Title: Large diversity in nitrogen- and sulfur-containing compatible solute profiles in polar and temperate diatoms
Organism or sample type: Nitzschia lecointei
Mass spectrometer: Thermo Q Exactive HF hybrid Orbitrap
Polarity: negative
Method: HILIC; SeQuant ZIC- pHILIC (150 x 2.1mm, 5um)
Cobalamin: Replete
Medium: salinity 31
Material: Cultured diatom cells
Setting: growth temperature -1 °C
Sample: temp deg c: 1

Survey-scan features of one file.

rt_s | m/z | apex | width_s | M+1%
908 | 97.040 | 2.6e5 | 19 | -
908 | 113.035 | 1.5e5 | 11 | -
908 | 139.050 | 1.3e5 | 9 | -
908 | 242.904 | 1.3e5 | 15 | -
908 | 114.055 | 1.1e5 | 7 | -
909 | 146.035 | 1.4e5 | 9 | -
909 | 216.089 | 1.4e5 | 9 | -
909 | 80.011 | 1.1e5 | 10 | -
910 | 61.115 | 4.3e5 | 9 | -
911 | 172.976 | 1.6e5 | 27 | -
913 | 61.009 | 1.6e5 | 6 | -
914 | 191.019 | 1.0e5 | 6 | -
915 | 166.054 | 2.2e5 | 62 | -
915 | 111.019 | 1.9e5 | 7 | -
916 | 114.055 | 1.1e5 | 6 | -
916 | 149.008 | 1.1e5 | 8 | -
917 | 108.019 | 1.9e5 | 10 | -
917 | 60.974 | 1.6e5 | 8 | -
917 | 119.060 | 1.2e5 | 13 | -
918 | 61.005 | 2.8e5 | 7 | -
918 | 60.979 | 2.1e5 | 20 | -
919 | 61.027 | 3.2e5 | 41 | -
919 | 143.107 | 1.7e5 | 6 | -
920 | 214.078 | 1.3e5 | 8 | -
920 | 114.934 | 1.3e5 | 8 | -
921 | 61.009 | 1.8e5 | 24 | -
921 | 113.035 | 1.1e5 | 8 | -
921 | 101.060 | 9.7e4 | 7 | -
921 | 134.981 | 9.5e4 | 5 | -
922 | 60.957 | 2.8e5 | 33 | -
922 | 114.019 | 2.3e5 | 64 | -
922 | 89.013 | 2.2e5 | 10 | -
924 | 65.997 | 5.9e5 | 5 | -
924 | 93.008 | 3.7e5 | 6 | -
924 | 149.046 | 3.4e5 | 14 | -
924 | 162.066 | 3.2e5 | 7 | -
924 | 146.071 | 2.5e5 | 12 | -
924 | 144.056 | 2.4e5 | 11 | -
924 | 116.024 | 2.4e5 | 8 | -
924 | 133.040 | 2.0e5 | 21 | -
924 | 137.035 | 1.8e5 | 14 | -
924 | 173.083 | 1.7e5 | 13 | -
924 | 135.055 | 1.5e5 | 12 | -
924 | 94.029 | 1.4e5 | 12 | -
924 | 88.003 | 1.3e5 | 50 | -
924 | 84.019 | 1.3e5 | 8 | -
924 | 191.057 | 1.1e5 | 8 | -
924 | 164.046 | 9.4e4 | 10 | -
924 | 88.039 | 9.3e4 | 9 | -
925 | 136.051 | 6.8e5 | 8 | -
925 | 122.035 | 6.8e5 | 8 | -
925 | 95.024 | 4.5e5 | 6 | -
925 | 112.998 | 1.4e5 | 44 | -
925 | 100.039 | 9.1e4 | 12 | -
925 | 130.040 | 6.9e5 | 8 | -
925 | 157.051 | 6.1e5 | 8 | -
925 | 175.062 | 4.7e5 | 7 | -
925 | 189.078 | 3.8e5 | 6 | -
925 | 124.051 | 3.4e5 | 12 | -
925 | 177.077 | 3.0e5 | 6 | -
925 | 187.062 | 3.0e5 | 10 | -
925 | 172.062 | 2.4e5 | 12 | -
925 | 202.073 | 2.3e5 | 17 | -
925 | 160.051 | 2.1e5 | 10 | -
925 | 148.961 | 1.9e5 | 34 | -
925 | 173.046 | 1.9e5 | 11 | -
925 | 119.024 | 1.8e5 | 14 | -
925 | 134.071 | 1.7e5 | 9 | -
925 | 174.066 | 1.4e5 | 11 | -
926 | 61.115 | 4.3e5 | 30 | -
926 | 80.011 | 1.2e5 | 12 | -
927 | 60.869 | 4.4e5 | 42 | -
927 | 225.089 | 1.0e5 | 8 | -
928 | 214.080 | 2.2e5 | 17 | -
928 | 115.075 | 1.4e5 | 28 | -
929 | 60.967 | 6.8e5 | 8 | -
929 | 135.944 | 3.0e5 | 65 | -
929 | 143.107 | 1.1e5 | 7 | -
930 | 71.013 | 1.5e5 | 17 | -
930 | 237.124 | 1.4e5 | 13 | -
932 | 121.028 | 2.9e5 | 15 | -
933 | 61.017 | 6.1e5 | 16 | -
934 | 136.051 | 6.4e5 | 11 | -
934 | 66.009 | 3.7e5 | 5 | -
934 | 108.019 | 2.4e5 | 9 | -
934 | 65.997 | 2.2e5 | 11 | -
934 | 173.046 | 1.5e5 | 7 | -
934 | 164.046 | 1.3e5 | 10 | -
935 | 114.935 | 1.8e5 | 17 | -
935 | 87.019 | 1.4e5 | 41 | -
936 | 84.008 | 1.5e5 | 8 | -
937 | 116.024 | 2.0e5 | 7 | -
937 | 160.051 | 1.5e5 | 7 | -
937 | 96.056 | 9.8e4 | 8 | -
938 | 100.039 | 9.7e4 | 8 | -
938 | 246.930 | 7.2e4 | 8 | -
939 | 128.034 | 2.0e5 | 50 | -
942 | 161.046 | 2.0e5 | 8 | -
942 | 146.024 | 1.1e5 | 9 | -
942 | 61.027 | 3.1e5 | 12 | -
944 | 165.040 | 1.5e5 | 29 | -
944 | 96.976 | 9.9e4 | 5 | -
945 | 61.036 | 3.0e5 | 27 | -
947 | 61.004 | 2.9e5 | 21 | -
947 | 533.174 | 1.8e5 | 8 | -
947 | 88.003 | 1.1e5 | 12 | -
948 | 214.081 | 2.5e5 | 12 | -
948 | 87.019 | 1.3e5 | 20 | -
950 | 61.011 | 2.0e5 | 9 | -
950 | 213.088 | 1.2e5 | 9 | -
951 | 91.021 | 9.6e4 | 9 | -
952 | 61.027 | 3.1e5 | 13 | -
953 | 60.979 | 2.7e5 | 34 | -
953 | 173.082 | 2.3e5 | 10 | -
953 | 172.062 | 1.8e5 | 42 | -
953 | 216.089 | 1.7e5 | 7 | -
953 | 61.010 | 1.6e5 | 8 | -
953 | 202.073 | 1.4e5 | 28 | -
955 | 116.024 | 1.6e5 | 22 | -
955 | 89.013 | 1.3e5 | 12 | -
955 | 173.046 | 1.2e5 | 7 | -
956 | 143.107 | 1.4e5 | 26 | -
956 | 60.974 | 1.3e5 | 9 | -
957 | 61.017 | 5.5e5 | 6 | -
957 | 191.019 | 9.3e4 | 6 | -
958 | 105.045 | 6.7e5 | 5 | -
958 | 118.040 | 5.6e5 | 5 | -
958 | 130.040 | 5.5e5 | 9 | -
958 | 171.067 | 5.0e5 | 5 | -
958 | 157.051 | 4.3e5 | 7 | -
958 | 90.009 | 4.3e5 | 10 | -
958 | 186.078 | 3.6e5 | 12 | -
958 | 175.062 | 3.2e5 | 12 | -
958 | 146.035 | 2.2e5 | 11 | -
958 | 160.051 | 1.9e5 | 20 | -
958 | 201.078 | 1.3e5 | 11 | -
958 | 72.992 | 1.2e5 | 22 | -
958 | 150.030 | 1.0e5 | 25 | -
959 | 148.051 | 6.3e5 | 18 | -
959 | 163.062 | 5.0e5 | 5 | -
959 | 150.066 | 4.4e5 | 9 | -
959 | 125.035 | 2.1e5 | 13 | -
959 | 190.073 | 1.7e5 | 25 | -
959 | 164.046 | 1.5e5 | 16 | -
959 | 139.050 | 1.3e5 | 8 | -
959 | 148.952 | 1.2e5 | 8 | -
960 | 214.080 | 2.7e5 | 19 | -
961 | 67.029 | 2.0e5 | 14 | -
962 | 227.421 | 2.2e5 | 53 | -
962 | 171.011 | 1.2e5 | 9 | -
963 | 61.002 | 6.6e5 | 7 | -
963 | 213.074 | 2.1e5 | 19 | -
963 | 117.018 | 1.3e5 | 41 | -
963 | 91.021 | 9.8e4 | 9 | -
964 | 134.071 | 1.4e5 | 14 | -
964 | 113.034 | 1.2e5 | 14 | -
964 | 88.003 | 1.1e5 | 6 | -
965 | 138.066 | 2.8e5 | 16 | -
965 | 110.024 | 8.2e4 | 7 | -
966 | 68.013 | 6.9e5 | 5 | -
966 | 92.024 | 6.7e5 | 12 | -
966 | 60.869 | 6.5e5 | 7 | -
966 | 61.115 | 6.5e5 | 7 | -
966 | 82.029 | 5.1e5 | 9 | -
966 | 82.040 | 4.9e5 | 8 | -
966 | 66.009 | 4.2e5 | 9 | -
966 | 95.024 | 3.9e5 | 8 | -
966 | 124.051 | 3.5e5 | 12 | -
966 | 107.024 | 3.4e5 | 9 | -
966 | 61.027 | 3.1e5 | 16 | -
966 | 94.029 | 1.5e5 | 9 | -
967 | 61.006 | 2.0e5 | 10 | -
967 | 84.008 | 1.6e5 | 10 | -
967 | 119.024 | 1.2e5 | 12 | -
969 | 60.957 | 3.1e5 | 12 | -
970 | 133.040 | 2.6e5 | 14 | -
970 | 93.008 | 2.3e5 | 40 | -
971 | 61.027 | 3.1e5 | 26 | -
972 | 137.940 | 1.3e5 | 46 | -
973 | 63.999 | 1.3e5 | 8 | -
974 | 60.972 | 1.2e5 | 7 | -
975 | 61.010 | 1.7e5 | 42 | -
975 | 283.637 | 1.0e5 | 16 | -
975 | 113.023 | 1.3e5 | 9 | -
975 | 131.082 | 9.8e4 | 8 | -
976 | 111.055 | 3.1e5 | 26 | -
976 | 108.019 | 2.8e5 | 9 | -
976 | 87.019 | 1.4e5 | 34 | -
979 | 60.979 | 3.1e5 | 11 | -
979 | 61.006 | 1.7e5 | 11 | -
979 | 89.023 | 8.4e4 | 9 | -
980 | 107.037 | 1.4e5 | 7 | -
980 | 119.024 | 1.1e5 | 7 | -
981 | 173.046 | 1.4e5 | 22 | -
982 | 116.024 | 1.9e5 | 6 | -
982 | 101.060 | 1.3e5 | 10 | -
982 | 259.023 | 1.0e5 | 10 | -
982 | 88.003 | 9.8e4 | 9 | -
985 | 114.055 | 1.4e5 | 11 | -
985 | 237.124 | 1.2e5 | 12 | -
